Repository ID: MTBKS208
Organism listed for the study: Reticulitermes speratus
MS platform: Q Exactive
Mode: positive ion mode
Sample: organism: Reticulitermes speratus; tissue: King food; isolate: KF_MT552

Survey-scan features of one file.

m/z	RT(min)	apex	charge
304.1901	22.25	7.4e4	-
304.2817	22.25	5.9e4	-
473.3421	22.28	2.4e5	1
396.2326	22.28	1.9e5	1
382.2053	22.28	7.0e4	-
454.2945	22.28	5.5e4	-
454.3107	22.28	5.3e4	-
385.2039	22.28	5.1e4	-
516.3481	22.28	4.8e4	-
465.4303	22.28	4.4e4	-
482.4571	22.31	8.5e4	-
615.2642	22.31	6.3e4	-
276.1210	22.31	4.1e4	-
637.4686	22.34	1.1e5	2
301.1264	22.34	1.0e5	-
454.2650	22.34	4.7e4	-
251.2003	22.34	4.0e4	-
298.3110	22.37	7.6e4	-
330.9660	22.37	6.1e4	-
404.2644	22.37	5.0e4	-
251.0369	22.41	6.0e4	-
350.2170	22.41	4.8e4	-
350.0602	22.41	4.5e4	-
329.1211	22.41	4.4e4	-
304.2969	22.44	1.2e5	-
348.0712	22.44	5.4e4	-
262.0691	22.44	5.1e4	-
490.3178	22.44	5.1e4	-
295.0035	22.44	5.0e4	-
473.1321	22.44	5.0e4	-
534.3281	22.44	4.6e4	-
615.4552	22.47	1.1e5	2
345.0181	22.47	4.0e4	-
255.1591	22.47	4.0e4	-
436.3999	22.51	7.5e4	-
336.0079	22.51	7.1e4	-
304.3087	22.54	1.5e5	-
494.2965	22.54	5.6e4	-
385.2205	22.54	5.1e4	-
350.9822	22.54	4.7e4	-
393.0655	22.54	4.6e4	-
500.4312	22.54	4.1e4	-
379.0136	22.56	2.4e5	-
413.2664	22.56	1.9e5	-
378.9779	22.56	8.8e4	-
444.4051	22.56	7.1e4	-
423.7767	22.56	6.8e4	-
287.0741	22.56	5.0e4	-
364.9863	22.56	4.0e4	-
444.2714	22.62	1.3e5	-
304.3031	22.62	1.3e5	-
302.1603	22.62	4.0e4	-
593.4424	22.66	1.6e5	2
304.1984	22.66	1.1e5	-
414.3578	22.66	4.0e4	-
501.2465	22.69	7.1e4	-
504.2802	22.69	5.7e4	-
817.5510	22.72	1.9e5	-
771.0407	22.72	1.4e5	-
533.3422	22.72	8.2e4	-
378.2484	22.72	6.0e4	-
788.6034	22.72	5.6e4	-
541.2705	22.72	5.2e4	-
490.3016	22.72	5.1e4	-
924.2395	22.76	1.7e5	-
951.1955	22.76	1.6e5	-
249.2577	22.76	1.2e5	-
773.0423	22.76	8.6e4	-
376.1966	22.76	8.1e4	-
401.3416	22.76	7.9e4	-
951.6966	22.76	7.2e4	-
490.2383	22.76	6.1e4	-
506.2607	22.76	5.1e4	-
457.2444	22.76	4.9e4	-
504.2453	22.76	4.5e4	-
348.1656	22.76	4.4e4	-
297.0827	22.76	4.3e4	-
285.2789	22.79	2.0e5	-
806.5131	22.79	1.8e5	1
528.4264	22.79	1.2e5	-
949.6937	22.79	1.1e5	-
380.2278	22.79	1.1e5	-
741.6399	22.79	1.0e5	-
739.6035	22.79	9.8e4	-
756.0655	22.79	9.6e4	2
495.2651	22.79	9.4e4	-
420.2230	22.79	8.9e4	-
519.2582	22.79	8.3e4	-
397.2713	22.79	7.7e4	-
320.1706	22.79	7.1e4	-
434.2752	22.79	6.3e4	-
834.2399	22.79	6.2e4	-
326.3055	22.79	6.1e4	-
260.1492	22.79	6.0e4	-
246.1700	22.79	5.8e4	-
426.2334	22.79	4.7e4	-
438.2337	22.79	4.7e4	-
518.2606	22.79	4.4e4	-
288.1437	22.79	4.2e4	-
744.0858	22.83	2.1e5	-
768.5404	22.83	1.8e5	1
365.3238	22.83	1.7e5	-
760.6484	22.83	1.6e5	-
539.1636	22.83	1.4e5	-
934.2176	22.83	1.3e5	2
450.2699	22.83	1.1e5	-
942.2076	22.83	1.1e5	-
791.5475	22.83	1.1e5	-
809.5192	22.83	1.1e5	1
763.0537	22.83	1.1e5	2
478.2658	22.83	1.0e5	-
287.2382	22.83	9.9e4	-
512.4676	22.83	9.5e4	-
560.3025	22.83	9.5e4	-
868.5059	22.83	8.9e4	-
755.0645	22.83	8.7e4	-
490.3180	22.83	8.5e4	-
463.2365	22.83	8.2e4	-
520.3329	22.83	8.1e4	-
401.2620	22.83	7.8e4	-
464.2494	22.83	7.7e4	-
327.0779	22.83	7.5e4	-
522.2916	22.83	7.4e4	-
556.4942	22.83	6.8e4	-
604.2543	22.83	5.9e4	-
276.1440	22.83	5.8e4	-
366.2124	22.83	5.3e4	-
251.1277	22.83	5.0e4	-
478.2277	22.83	4.8e4	-
476.2491	22.83	4.4e4	-
416.2277	22.83	4.4e4	-
532.3124	22.83	4.4e4	-
237.1485	22.83	4.4e4	-
292.1394	22.83	4.3e4	-
283.1536	22.83	4.3e4	-
344.1704	22.83	3.9e4	-
571.4291	22.86	2.1e5	2
290.1596	22.86	1.8e5	-
461.2409	22.86	1.8e5	-
818.5661	22.86	1.7e5	-
816.5517	22.86	1.7e5	-
392.2281	22.86	1.5e5	-
458.2452	22.86	1.2e5	-
376.2330	22.86	9.5e4	-
466.2647	22.86	7.3e4	-
521.2988	22.86	7.1e4	-
406.2073	22.86	6.1e4	-
423.7769	22.86	6.0e4	-
352.1966	22.86	5.8e4	-
297.2421	22.86	4.9e4	-
500.2443	22.90	1.9e5	-
310.3103	22.90	1.6e5	1
514.2961	22.90	1.3e5	1
549.9182	22.90	1.1e5	-
364.1965	22.90	8.6e4	-
404.2278	22.90	7.9e4	-
396.2228	22.90	5.6e4	-
269.2111	22.90	4.9e4	-
550.3226	22.90	4.6e4	-
374.3267	22.90	4.6e4	-
388.1965	22.90	4.6e4	-
255.2316	22.90	4.2e4	-
487.3481	22.93	1.7e5	-
429.2784	22.93	1.6e5	-
445.1201	22.93	8.4e4	-
539.3198	22.93	7.5e4	-
430.2438	22.93	6.8e4	-
422.3268	22.93	6.3e4	-
461.3419	22.93	5.9e4	-
330.2639	22.93	5.4e4	-
503.3254	22.97	1.8e5	-
429.2400	22.97	1.3e5	-
508.2608	22.97	1.3e5	-
304.1930	22.97	1.1e5	-
484.2939	22.97	8.4e4	-
511.2556	22.97	7.3e4	-
236.1129	22.97	6.5e4	-
532.3454	22.97	6.1e4	-
526.2198	22.97	5.6e4	-
540.2728	22.97	5.3e4	-
480.2147	22.97	4.4e4	-
413.2664	23.00	2.3e5	1
549.4162	23.00	1.6e5	-
388.2329	23.00	4.5e4	-
460.2551	23.00	4.1e4	-
478.2649	23.09	6.1e4	-
359.9934	23.09	4.8e4	-
384.3474	23.09	4.2e4	-
227.1277	23.09	4.1e4	-
456.4411	23.09	4.1e4	-
304.2817	23.13	5.9e4	-
269.0630	23.13	5.6e4	-
321.2061	23.13	4.7e4	-
244.0606	23.16	4.7e4	-
237.1120	23.16	4.6e4	-
556.4938	23.16	4.6e4	-
269.1749	23.16	4.3e4	-
288.2173	23.16	4.3e4	-
527.4030	23.20	1.8e5	2
671.6445	23.20	8.7e4	-
